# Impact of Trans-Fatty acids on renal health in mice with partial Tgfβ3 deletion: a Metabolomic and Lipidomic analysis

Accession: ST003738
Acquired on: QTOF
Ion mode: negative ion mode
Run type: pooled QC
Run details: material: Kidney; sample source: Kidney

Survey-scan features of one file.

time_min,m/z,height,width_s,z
31.62,263.873,9.1e2,17,-
31.63,187.940,1.2e3,6,-
31.65,338.874,3.1e3,691,-
31.67,258.982,1.5e3,117,-
31.67,521.991,9.7e2,182,-
31.67,368.892,9.1e2,57,-
31.68,165.979,1.2e3,13,-
31.68,644.850,1.0e3,123,-
31.68,690.962,9.7e2,12,-
31.70,160.976,2.2e3,36,-
31.70,152.899,1.1e3,22,-
31.70,158.939,9.8e2,41,-
31.70,422.971,9.1e2,40,-
31.72,135.903,3.1e3,140,-
31.72,218.869,1.8e3,678,-
31.72,236.928,9.0e2,12,-
31.72,379.156,8.9e2,23,-
31.73,173.871,1.7e3,666,-
31.73,129.880,1.5e3,675,-
31.73,132.978,1.4e3,13,-
31.73,294.888,1.1e3,17,-
31.73,130.888,1.1e3,63,-
31.73,178.993,1.1e3,42,-
31.73,1049.934,9.3e2,287,-
31.75,522.966,1.1e3,36,-
31.75,186.980,1.1e3,11,-
31.75,262.934,9.0e2,8,-
31.77,209.927,2.4e3,178,-
31.77,472.968,1.0e3,68,-
31.78,322.892,9.4e2,19,-
31.80,1088.923,1.1e3,269,-
31.82,136.921,1.4e3,22,-
31.82,411.882,9.0e2,6,-
31.85,187.943,1.3e3,71,-
31.85,996.946,1.0e3,384,-
31.88,284.932,9.6e2,153,-
31.90,143.939,1.2e3,13,-
31.90,216.942,1.1e3,62,-
31.90,473.285,9.0e2,105,-
31.92,135.911,1.5e3,5,-
31.93,188.946,1.1e3,11,-
31.93,233.933,9.2e2,18,-
31.97,204.943,1.8e3,8,-
32.03,222.951,1.1e3,108,-
32.07,180.900,1.3e3,24,-
32.12,362.942,1.9e3,183,-
32.12,711.836,9.7e2,36,-
32.12,254.924,9.7e2,28,-
32.13,1024.934,1.0e3,15,-
32.15,143.937,9.9e2,40,-
32.17,643.849,1.0e3,50,-
32.18,165.041,1.0e3,38,-
32.20,371.901,1.1e3,79,-
32.20,89.025,9.8e2,42,-
32.20,507.875,9.3e2,87,-
32.22,860.845,1.1e3,29,-
32.22,786.839,1.1e3,51,-
32.23,968.004,3.3e3,1205,-
32.23,250.145,1.1e3,152,-
32.25,213.016,8.9e2,32,-
32.27,656.883,3.1e3,32,-
32.27,718.853,1.3e3,68,-
32.27,219.951,1.0e3,91,-
32.27,376.926,9.9e2,35,-
32.27,870.801,9.6e2,43,-
32.28,792.857,1.6e3,31,-
32.28,439.889,1.2e3,228,-
32.28,802.814,1.2e3,41,-
32.30,188.932,9.8e2,10,-
32.32,724.870,2.3e3,29,-
32.32,602.849,9.3e2,41,-
32.32,736.827,8.9e2,27,-
32.33,598.853,1.8e3,42,-
32.33,191.934,1.3e3,9,-
32.35,462.878,2.3e3,42,-
32.35,734.827,1.8e3,26,-
32.35,760.968,9.5e2,24,-
32.35,532.866,9.4e2,38,-
32.37,582.880,1.8e3,162,-
32.38,666.840,1.7e3,42,-
32.38,196.921,1.4e3,52,-
32.38,670.837,1.0e3,41,-
32.38,466.874,9.8e2,31,-
32.40,172.909,1.1e3,8,-
32.42,600.853,1.0e3,40,-
32.42,534.863,9.9e2,34,-
32.45,161.894,2.4e3,105,-
32.45,668.840,1.2e3,26,-
32.47,262.911,1.1e3,45,-
32.50,396.891,2.6e3,37,-
32.50,446.905,2.2e3,595,-
32.50,330.898,1.8e3,35,-
32.50,650.867,1.7e3,57,-
32.50,203.941,1.6e3,38,-
32.52,398.886,2.1e3,38,-
32.52,514.893,1.8e3,565,-
32.52,260.916,1.3e3,24,-
32.52,464.879,1.2e3,46,-
32.57,148.918,1.2e3,31,-
32.57,476.831,1.0e3,35,-
